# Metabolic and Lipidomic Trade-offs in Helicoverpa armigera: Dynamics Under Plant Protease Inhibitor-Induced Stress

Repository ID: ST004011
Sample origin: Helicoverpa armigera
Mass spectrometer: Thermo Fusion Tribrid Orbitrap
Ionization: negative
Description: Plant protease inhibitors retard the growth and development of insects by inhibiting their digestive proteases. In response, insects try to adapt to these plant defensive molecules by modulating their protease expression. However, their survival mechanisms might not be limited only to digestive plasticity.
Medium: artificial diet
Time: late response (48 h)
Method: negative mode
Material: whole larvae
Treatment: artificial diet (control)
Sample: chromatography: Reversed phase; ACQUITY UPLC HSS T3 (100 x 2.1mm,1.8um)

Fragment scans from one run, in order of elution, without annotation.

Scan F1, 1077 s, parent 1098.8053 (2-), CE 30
msms <- data.frame(mz = c(112.9853, 173.4835, 173.4933, 180.9724, 248.9601, 316.9477, 452.9220, 1329.5400, 1587.4301, 1696.3813),
  intensity = c(999, 813, 546, 177, 728, 373, 175, 170, 182, 175))

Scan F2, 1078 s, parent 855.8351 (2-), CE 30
msms <- data.frame(mz = c(112.9853, 173.4841, 173.4937, 180.9733, 238.9314, 248.9601, 306.9201, 316.9488, 442.8939, 578.8700),
  intensity = c(987, 999, 477, 357, 222, 765, 344, 296, 224, 236))

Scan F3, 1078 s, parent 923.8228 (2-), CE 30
msms <- data.frame(mz = c(112.9854, 173.4840, 173.4928, 220.7637, 248.9601, 316.9475, 408.9211, 422.1104, 1299.5970, 1388.2394),
  intensity = c(999, 531, 304, 211, 330, 341, 208, 200, 234, 260))

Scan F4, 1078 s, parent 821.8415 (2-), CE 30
msms <- data.frame(mz = c(112.9855, 173.4850, 173.4944, 180.9725, 238.9312, 248.9601, 306.9185, 316.9475, 384.9347, 442.8938),
  intensity = c(665, 999, 247, 279, 283, 689, 275, 539, 185, 228))

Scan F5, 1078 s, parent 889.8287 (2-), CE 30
msms <- data.frame(mz = c(112.9855, 173.4911, 180.9729, 238.9316, 248.9599, 306.9196, 316.9489, 406.2004, 910.6160, 914.8207),
  intensity = c(584, 999, 264, 232, 468, 174, 233, 174, 146, 168))

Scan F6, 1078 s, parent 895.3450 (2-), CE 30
msms <- data.frame(mz = c(112.9854, 173.4853, 173.4946, 180.9729, 248.9604, 316.9477, 384.9350, 452.9235, 520.9099, 656.8873),
  intensity = c(999, 408, 60, 245, 888, 593, 406, 248, 145, 51))

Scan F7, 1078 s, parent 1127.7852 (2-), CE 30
msms <- data.frame(mz = c(94.0832, 112.9852, 173.4868, 248.9608, 406.1584, 406.2495, 704.6751, 1072.7850, 1247.3416, 1549.5814),
  intensity = c(98, 175, 999, 122, 109, 106, 94, 91, 91, 91))

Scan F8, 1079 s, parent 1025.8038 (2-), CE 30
msms <- data.frame(mz = c(112.9851, 148.8130, 148.8215, 148.8300, 148.8391, 148.8467, 148.8560, 173.4899, 248.9599, 1417.5582),
  intensity = c(873, 418, 501, 999, 783, 440, 368, 728, 371, 279))

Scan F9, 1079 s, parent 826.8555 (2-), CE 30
msms <- data.frame(mz = c(112.9855, 173.4891, 180.9729, 248.9605, 279.2330, 316.9480, 384.9353, 452.9226, 520.9094, 766.5372),
  intensity = c(836, 386, 291, 999, 175, 649, 402, 278, 129, 65))

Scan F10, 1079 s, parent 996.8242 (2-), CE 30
msms <- data.frame(mz = c(112.9855, 173.4844, 173.4934, 180.9727, 248.9605, 316.9478, 384.9349, 452.9236, 520.9109, 1752.5397),
  intensity = c(657, 319, 92, 278, 961, 999, 536, 309, 120, 79))

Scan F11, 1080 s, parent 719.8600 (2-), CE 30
msms <- data.frame(mz = c(112.9854, 173.4817, 173.4911, 180.9729, 238.9315, 248.9604, 306.9195, 316.9476, 374.9061, 384.9353),
  intensity = c(859, 329, 999, 349, 445, 758, 577, 469, 290, 255))

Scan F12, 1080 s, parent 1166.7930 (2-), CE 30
msms <- data.frame(mz = c(112.9853, 173.4838, 173.4925, 179.8755, 180.9728, 248.9603, 316.9478, 695.4456, 835.0956, 1846.6556),
  intensity = c(999, 523, 395, 214, 213, 793, 543, 212, 218, 213))

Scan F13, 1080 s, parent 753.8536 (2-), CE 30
msms <- data.frame(mz = c(112.9854, 173.4896, 180.9726, 238.9319, 248.9607, 306.9189, 316.9481, 374.9067, 384.9361, 442.8942),
  intensity = c(807, 999, 245, 325, 675, 419, 380, 298, 190, 239))

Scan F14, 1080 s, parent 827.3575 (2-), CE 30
msms <- data.frame(mz = c(112.9854, 173.4845, 173.4935, 180.9729, 248.9604, 316.9478, 384.9352, 452.9222, 520.9095, 588.8986),
  intensity = c(932, 190, 64, 357, 999, 740, 310, 258, 163, 41))

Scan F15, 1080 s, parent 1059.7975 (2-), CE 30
msms <- data.frame(mz = c(112.9852, 173.4844, 173.4934, 214.4686, 248.9611, 316.9485, 1094.8969, 1180.9629, 1240.6083, 1652.9623),
  intensity = c(708, 999, 372, 195, 288, 199, 178, 183, 205, 246))

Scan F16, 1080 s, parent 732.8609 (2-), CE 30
msms <- data.frame(mz = c(112.9854, 173.4826, 173.4919, 180.9725, 240.9286, 248.9603, 250.6616, 316.9481, 384.9351, 452.9238),
  intensity = c(922, 324, 601, 306, 145, 999, 137, 514, 342, 217))
